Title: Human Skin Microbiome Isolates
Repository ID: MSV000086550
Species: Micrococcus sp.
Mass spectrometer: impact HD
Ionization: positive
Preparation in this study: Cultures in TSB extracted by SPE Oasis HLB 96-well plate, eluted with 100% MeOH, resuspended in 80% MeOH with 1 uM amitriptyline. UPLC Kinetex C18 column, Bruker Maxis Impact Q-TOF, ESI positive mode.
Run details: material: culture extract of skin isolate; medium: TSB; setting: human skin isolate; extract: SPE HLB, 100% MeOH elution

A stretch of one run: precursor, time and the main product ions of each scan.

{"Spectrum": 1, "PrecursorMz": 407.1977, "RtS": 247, "peakList": [[112.993,11],[120.053,6],[148.996,6],[164.961,11],[197.109,11],[211.126,8],[227.086,8],[263.068,9],[293.093,8],[308.112,10],[322.130,6],[333.156,8],[350.129,10],[351.132,178],[352.136,35],[353.138,8],[363.208,7],[369.185,14],[370.192,6],[405.213,9],[405.244,8],[407.198,999]]}

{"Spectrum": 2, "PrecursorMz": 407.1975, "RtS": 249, "peakList": [[70.032,69],[71.015,29],[84.049,46],[105.045,38],[110.044,48],[119.021,28],[120.018,31],[120.054,64],[130.081,33],[147.033,36],[148.990,34],[164.963,36],[185.054,28],[197.115,36],[211.123,31],[217.119,36],[301.120,38],[339.154,31],[351.131,202],[352.137,59],[405.249,53],[407.197,999]]}

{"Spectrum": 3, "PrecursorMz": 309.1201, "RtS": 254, "peakList": [[115.010,205],[130.976,58],[143.063,44],[155.062,44],[213.063,45],[307.178,64],[309.119,999]]}

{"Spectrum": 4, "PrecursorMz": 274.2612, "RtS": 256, "peakList": [[70.031,52],[88.046,94],[102.062,121],[105.041,64],[106.058,52],[130.977,52],[167.005,52],[179.070,48],[205.081,48],[218.092,48],[230.232,59],[256.248,161],[257.253,47],[274.261,999]]}

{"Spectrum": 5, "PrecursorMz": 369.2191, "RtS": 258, "peakList": [[70.032,64],[84.998,329],[100.996,116],[133.077,107],[147.094,125],[148.988,113],[160.066,74],[161.076,323],[174.108,71],[175.092,999],[176.095,212],[187.013,65],[193.103,170],[203.090,247],[208.093,79],[221.100,859],[222.105,165],[254.108,92],[273.122,138],[351.210,206],[367.164,86],[367.230,88]]}

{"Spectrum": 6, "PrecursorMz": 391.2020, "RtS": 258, "peakList": [[110.044,14],[130.975,27],[148.989,12],[167.000,12],[171.040,13],[187.010,11],[197.114,10],[206.038,10],[223.034,10],[241.131,10],[297.007,10],[373.174,17],[389.214,119],[391.201,999]]}

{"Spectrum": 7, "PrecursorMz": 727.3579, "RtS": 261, "peakList": [[143.058,91],[148.990,119],[167.004,78],[176.016,111],[183.129,384],[201.105,156],[211.127,431],[227.087,96],[229.139,143],[244.114,109],[247.057,94],[263.124,110],[307.075,91],[326.200,206],[360.193,103],[374.154,999],[375.157,311],[402.151,554],[403.152,101],[499.205,167],[724.375,96],[725.460,78]]}

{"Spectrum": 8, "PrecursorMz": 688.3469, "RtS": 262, "peakList": [[70.031,43],[116.044,92],[129.076,42],[167.001,42],[183.131,455],[184.132,58],[189.067,42],[211.127,629],[212.128,60],[229.138,166],[263.124,84],[268.056,300],[269.062,113],[326.196,205],[327.200,70],[335.141,999],[336.144,202],[363.137,625],[364.140,85],[460.194,161],[461.199,57],[574.287,44]]}

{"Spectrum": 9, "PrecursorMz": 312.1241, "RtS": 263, "peakList": [[140.026,43],[167.039,646],[168.042,58],[181.056,49],[185.051,999],[186.054,138],[195.036,83],[213.049,354],[214.052,41],[248.103,178],[266.115,616],[267.118,94],[295.049,38],[312.122,44]]}

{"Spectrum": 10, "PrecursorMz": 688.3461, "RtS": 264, "peakList": [[70.032,96],[86.066,49],[116.044,139],[120.055,94],[129.077,69],[155.059,52],[183.129,547],[209.074,57],[211.127,794],[212.130,75],[229.139,165],[244.114,64],[245.109,51],[263.124,90],[268.058,374],[326.197,220],[335.140,999],[336.144,169],[363.137,526],[364.138,144],[460.195,151],[574.285,49]]}

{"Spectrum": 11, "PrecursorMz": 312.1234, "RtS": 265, "peakList": [[140.025,43],[167.039,542],[168.042,81],[181.055,34],[185.051,999],[186.055,113],[194.050,37],[195.037,113],[213.049,254],[214.051,45],[248.104,174],[266.114,450],[267.119,93],[295.048,46]]}

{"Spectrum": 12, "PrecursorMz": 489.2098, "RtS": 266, "peakList": [[84.052,31],[110.044,33],[129.075,32],[136.052,38],[167.039,67],[185.052,163],[213.049,137],[214.051,36],[223.057,35],[280.132,133],[281.132,44],[312.104,41],[313.085,40],[330.114,999],[331.119,206],[358.111,49],[487.290,72]]}

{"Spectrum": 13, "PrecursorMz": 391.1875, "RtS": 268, "peakList": [[152.979,24],[154.993,61],[176.063,25],[195.065,36],[211.062,234],[212.064,47],[227.059,68],[303.093,43],[318.119,105],[319.123,28],[335.122,196],[336.124,43],[359.159,399],[360.163,113],[374.184,772],[375.187,245],[376.186,53],[391.187,999]]}

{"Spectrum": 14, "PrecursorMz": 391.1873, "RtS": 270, "peakList": [[154.993,65],[167.033,27],[170.991,26],[181.049,37],[195.066,34],[210.051,31],[211.061,266],[212.064,41],[227.057,68],[303.091,29],[318.118,84],[335.122,216],[336.127,33],[359.159,389],[360.163,99],[374.183,858],[375.186,234],[376.181,57],[391.187,999]]}

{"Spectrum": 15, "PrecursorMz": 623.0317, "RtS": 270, "peakList": [[289.932,59],[290.915,40],[331.944,106],[351.951,68],[353.946,42],[393.964,196],[413.971,120],[415.966,123],[455.983,190],[457.980,56],[475.990,191],[477.985,362],[540.004,932],[541.006,96],[558.015,274],[623.032,999]]}

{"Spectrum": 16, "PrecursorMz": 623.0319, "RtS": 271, "peakList": [[269.923,44],[289.932,59],[290.917,41],[331.944,112],[333.941,41],[351.951,85],[353.946,43],[373.955,47],[393.964,198],[413.971,136],[415.966,128],[455.983,179],[457.979,57],[475.989,192],[477.985,389],[478.981,40],[540.004,997],[541.007,98],[558.015,290],[623.031,999]]}

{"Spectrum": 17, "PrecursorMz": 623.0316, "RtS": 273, "peakList": [[289.930,60],[331.944,104],[333.941,40],[351.952,63],[353.947,45],[393.963,183],[413.971,141],[415.967,103],[455.984,167],[457.978,47],[475.990,209],[477.985,361],[478.985,41],[540.004,999],[541.009,94],[558.016,319],[623.031,969]]}

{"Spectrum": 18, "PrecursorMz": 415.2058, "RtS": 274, "peakList": [[91.024,34],[107.058,91],[119.059,999],[120.062,118],[135.056,129]]}

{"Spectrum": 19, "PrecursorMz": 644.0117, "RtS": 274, "peakList": [[120.055,71],[129.076,87],[136.053,79],[148.988,70],[211.125,58],[226.141,53],[229.090,66],[263.125,77],[397.222,47],[437.188,999],[438.195,260],[439.190,56],[641.270,58],[644.008,358]]}

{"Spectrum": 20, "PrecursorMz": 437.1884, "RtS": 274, "peakList": [[303.108,21],[397.174,118],[398.177,28],[399.177,6],[415.185,21],[437.188,999]]}

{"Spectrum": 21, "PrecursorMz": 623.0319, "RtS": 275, "peakList": [[269.924,51],[289.931,56],[291.926,43],[331.944,115],[333.942,43],[351.950,70],[353.950,45],[373.956,43],[393.964,224],[413.971,132],[415.967,131],[455.983,189],[457.979,58],[475.990,216],[477.985,381],[478.984,40],[540.004,999],[541.006,99],[558.014,326],[623.032,962]]}

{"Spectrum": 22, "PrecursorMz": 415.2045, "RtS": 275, "peakList": [[91.025,32],[107.057,154],[117.043,31],[119.059,999],[120.062,90],[133.039,40],[135.056,216]]}

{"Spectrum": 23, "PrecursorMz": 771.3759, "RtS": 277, "peakList": [[397.174,999],[398.177,256],[399.176,63],[415.185,230],[416.189,56]]}

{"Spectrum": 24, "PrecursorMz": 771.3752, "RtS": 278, "peakList": [[397.174,999],[398.177,254],[399.177,54],[415.185,202],[416.190,59]]}

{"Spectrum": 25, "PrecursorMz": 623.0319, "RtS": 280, "peakList": [[289.931,55],[331.944,113],[351.952,73],[373.957,42],[393.963,204],[413.971,118],[415.967,136],[455.982,168],[457.981,46],[475.990,179],[477.986,358],[540.004,924],[541.007,87],[558.014,282],[623.032,999]]}

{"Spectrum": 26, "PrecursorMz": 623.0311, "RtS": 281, "peakList": [[269.924,41],[289.932,76],[290.913,40],[331.944,127],[333.940,43],[351.951,77],[353.946,42],[373.956,47],[393.964,209],[413.971,151],[415.965,140],[455.984,194],[457.977,56],[475.989,225],[477.985,395],[478.986,41],[540.004,974],[541.007,87],[558.016,314],[623.031,999]]}

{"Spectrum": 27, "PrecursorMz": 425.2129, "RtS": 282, "peakList": [[98.948,67],[100.959,50],[112.964,70],[130.976,654],[131.981,53],[148.989,325],[150.994,50],[167.002,226],[167.041,62],[171.040,66],[185.051,391],[186.055,53],[213.049,233],[223.031,62],[248.103,228],[266.116,999],[267.119,127],[280.130,475],[281.136,76],[288.922,50],[393.968,124],[413.972,48]]}

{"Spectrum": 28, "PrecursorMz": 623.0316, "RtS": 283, "peakList": [[125.966,48],[269.923,43],[289.932,68],[290.915,43],[291.927,41],[331.944,127],[333.941,42],[351.952,82],[353.948,42],[393.964,231],[413.972,164],[415.966,126],[455.984,178],[457.980,47],[475.991,208],[477.985,365],[478.983,38],[540.004,999],[541.006,98],[558.016,321],[623.032,923]]}

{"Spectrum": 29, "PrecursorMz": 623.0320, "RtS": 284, "peakList": [[269.923,44],[289.931,71],[290.915,41],[329.948,40],[331.945,117],[351.952,75],[353.947,55],[373.956,44],[393.964,207],[395.959,39],[413.971,136],[415.966,137],[455.982,191],[457.979,59],[475.990,206],[477.985,338],[540.004,999],[541.005,85],[558.015,308],[559.020,39],[623.032,929]]}

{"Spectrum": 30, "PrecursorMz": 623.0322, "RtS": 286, "peakList": [[125.966,41],[269.923,49],[289.932,73],[290.916,50],[329.949,42],[331.944,143],[351.952,93],[353.947,46],[373.956,45],[393.964,252],[395.961,44],[413.972,153],[415.967,132],[455.983,205],[457.978,58],[475.989,215],[477.985,369],[478.983,48],[540.004,999],[541.007,97],[558.014,332],[623.032,963]]}
